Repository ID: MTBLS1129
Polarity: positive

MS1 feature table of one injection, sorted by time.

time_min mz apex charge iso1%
4.04 883.911 4.8e3 2 86
4.04 864.965 4.1e3 - -
4.04 749.403 4.0e3 - -
4.05 836.130 9.7e3 - -
4.05 165.045 2.6e3 - -
4.06 936.084 6.9e3 - -
4.06 882.412 6.0e3 - -
4.06 935.849 3.5e3 - -
4.06 344.873 2.5e3 - -
4.06 512.199 2.4e3 - -
4.07 935.966 5.2e3 - -
4.08 808.580 4.5e3 - -
4.08 782.564 6.7e3 - -
4.08 658.836 3.7e3 - -
4.09 758.772 7.1e3 - -
4.09 857.257 1.2e4 - -
4.09 917.542 7.5e3 - -
4.09 804.813 6.5e3 - -
4.09 949.260 5.8e3 - -
4.09 891.125 4.4e3 - -
4.09 934.257 3.8e3 - -
4.10 782.576 5.6e3 - -
4.10 723.193 3.7e3 - -
4.12 841.558 5.2e3 - -
4.12 296.117 3.1e3 - -
4.13 842.018 2.6e3 - -
4.13 299.111 5.0e3 - -
4.13 688.644 4.9e3 - -
4.13 884.526 2.9e3 - -
4.14 946.378 4.8e3 - -
4.14 808.588 3.9e3 - -
4.14 757.509 5.3e3 - -
4.14 994.340 3.6e3 - -
4.14 936.272 3.1e3 - -
4.14 994.712 3.1e3 - -
4.15 990.944 6.9e3 - -
4.15 933.833 6.6e3 - -
4.15 933.616 5.2e3 - -
4.15 788.616 4.0e3 - -
4.15 884.140 3.8e3 - -
